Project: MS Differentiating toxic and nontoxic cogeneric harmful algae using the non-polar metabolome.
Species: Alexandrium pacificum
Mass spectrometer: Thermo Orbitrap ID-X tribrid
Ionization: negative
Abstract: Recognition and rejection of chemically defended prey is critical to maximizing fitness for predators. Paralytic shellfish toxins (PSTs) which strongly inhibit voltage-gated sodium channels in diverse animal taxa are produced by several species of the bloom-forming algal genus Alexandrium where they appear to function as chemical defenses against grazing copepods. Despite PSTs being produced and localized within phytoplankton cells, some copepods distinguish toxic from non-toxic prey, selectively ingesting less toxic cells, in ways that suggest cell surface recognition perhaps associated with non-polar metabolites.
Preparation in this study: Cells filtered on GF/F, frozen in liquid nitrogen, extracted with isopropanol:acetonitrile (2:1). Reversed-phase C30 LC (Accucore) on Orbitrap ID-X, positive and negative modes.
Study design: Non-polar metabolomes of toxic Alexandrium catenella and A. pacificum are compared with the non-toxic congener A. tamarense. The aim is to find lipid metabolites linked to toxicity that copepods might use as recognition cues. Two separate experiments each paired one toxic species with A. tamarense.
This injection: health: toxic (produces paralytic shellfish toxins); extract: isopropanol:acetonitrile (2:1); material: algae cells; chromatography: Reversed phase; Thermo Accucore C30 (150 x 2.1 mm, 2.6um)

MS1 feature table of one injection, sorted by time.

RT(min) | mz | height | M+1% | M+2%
5.11 | 685.505 | 1.3e5 | - | -
5.11 | 972.715 | 1.2e5 | 67 | -
5.11 | 241.011 | 9.9e4 | - | -
5.12 | 639.484 | 6.1e5 | 36 | 10
5.12 | 1173.292 | 5.0e5 | 108 | 89
5.12 | 789.625 | 2.8e5 | 52 | -
5.12 | 1005.634 | 1.1e5 | 82 | -
5.13 | 728.515 | 2.2e5 | - | -
5.13 | 703.599 | 1.9e5 | 46 | -
5.13 | 797.499 | 1.3e5 | - | -
5.15 | 844.608 | 2.6e5 | 42 | -
5.16 | 779.652 | 5.1e5 | 50 | 14
5.16 | 358.994 | 1.1e5 | - | -
5.17 | 299.099 | 3.7e5 | - | -
5.17 | 774.465 | 3.3e5 | 41 | -
5.17 | 728.475 | 2.2e5 | 42 | -
5.17 | 1067.627 | 1.8e5 | - | -
5.17 | 719.656 | 1.6e5 | - | -
5.17 | 759.550 | 1.3e5 | 39 | -
5.18 | 811.552 | 1.7e5 | 69 | -
5.18 | 1080.698 | 1.4e5 | 69 | 34
5.19 | 721.468 | 1.4e5 | - | -
5.19 | 226.995 | 9.8e4 | - | -
5.19 | 1068.631 | 1.3e5 | - | -
5.19 | 613.331 | 1.2e5 | 87 | -
5.20 | 653.480 | 5.7e5 | 41 | -
5.20 | 627.464 | 5.3e5 | 30 | -
5.20 | 1227.670 | 4.6e5 | 71 | 23
5.20 | 652.484 | 1.5e5 | - | -
5.20 | 831.572 | 1.4e5 | - | -
5.21 | 649.513 | 3.2e5 | 33 | -
5.21 | 753.555 | 2.5e5 | 40 | -
5.21 | 853.554 | 2.4e5 | 38 | 73
5.21 | 626.468 | 1.6e5 | - | -
5.21 | 1436.166 | 1.4e5 | 88 | -
5.21 | 705.579 | 1.1e5 | - | -
5.21 | 473.005 | 1.0e5 | - | -
5.22 | 695.503 | 4.1e5 | 30 | -
5.22 | 749.534 | 4.0e5 | 39 | -
5.22 | 584.525 | 3.2e5 | 54 | -
5.22 | 873.625 | 1.5e5 | 67 | -
5.22 | 511.485 | 1.2e5 | - | -
5.22 | 727.494 | 1.0e5 | - | -
5.23 | 686.503 | 5.2e5 | 50 | 11
5.23 | 571.497 | 3.0e5 | 37 | 31
5.23 | 781.563 | 1.8e5 | 63 | -
5.23 | 800.553 | 1.2e5 | - | -
5.23 | 699.568 | 1.0e5 | - | -
5.24 | 1066.655 | 4.2e5 | 78 | 37
5.24 | 844.571 | 2.7e5 | 41 | -
5.24 | 627.465 | 2.5e5 | - | -
5.24 | 731.594 | 2.1e5 | 39 | -
5.24 | 1252.977 | 1.9e5 | - | -
5.24 | 791.641 | 1.6e5 | 58 | -
5.24 | 1095.474 | 1.3e5 | 83 | -
5.24 | 507.479 | 1.1e5 | - | -
5.25 | 1279.973 | 3.8e5 | 77 | 36
5.25 | 625.460 | 2.9e5 | - | -
5.25 | 993.647 | 2.2e5 | 94 | -
5.25 | 845.630 | 1.3e5 | 56 | -
5.25 | 1009.699 | 1.1e5 | - | -
5.25 | 170.833 | 9.8e4 | - | -
5.26 | 1225.982 | 3.1e5 | 87 | 29
5.26 | 855.636 | 2.6e5 | 62 | 22
5.26 | 653.500 | 2.0e5 | 46 | -
5.26 | 667.515 | 1.9e5 | - | -
5.26 | 741.579 | 1.8e5 | 35 | -
5.26 | 1094.480 | 1.1e5 | - | -
5.27 | 622.541 | 2.7e5 | 55 | -
5.27 | 255.233 | 2.2e5 | - | -
5.27 | 248.961 | 1.7e5 | - | -
5.27 | 746.487 | 1.7e5 | - | -
5.27 | 767.595 | 1.2e5 | - | -
5.27 | 1015.689 | 1.0e5 | - | -
5.27 | 509.495 | 1.0e5 | - | -
5.28 | 658.518 | 6.0e5 | 43 | 28
5.28 | 747.484 | 5.4e5 | 49 | 10
5.28 | 858.548 | 3.2e5 | 49 | 14
5.28 | 923.642 | 1.7e5 | 88 | -
5.28 | 706.563 | 1.7e5 | 44 | -
5.28 | 1627.113 | 1.5e5 | 68 | 41
5.28 | 580.494 | 1.3e5 | - | -
5.28 | 764.581 | 1.0e5 | - | -
5.29 | 173.435 | 2.2e5 | - | -
5.29 | 749.467 | 1.1e5 | - | -
5.30 | 943.501 | 3.3e5 | 94 | 49
5.30 | 1699.093 | 3.3e5 | 122 | 62
5.30 | 628.552 | 2.7e5 | 39 | -
5.30 | 1490.058 | 2.4e5 | 104 | 64
5.30 | 685.537 | 2.0e5 | - | -
5.30 | 1089.504 | 1.2e5 | 64 | -
5.31 | 173.436 | 2.4e5 | - | -
5.31 | 1542.025 | 1.6e5 | 80 | -
5.31 | 997.518 | 1.1e5 | 82 | -
5.31 | 1570.037 | 3.6e5 | 135 | 83
5.31 | 951.514 | 2.3e5 | 63 | -
5.31 | 1837.064 | 1.5e5 | 82 | 72
5.31 | 830.592 | 1.4e5 | - | -
5.32 | 1725.108 | 5.3e5 | 119 | 88
5.32 | 1067.507 | 2.7e5 | 54 | -
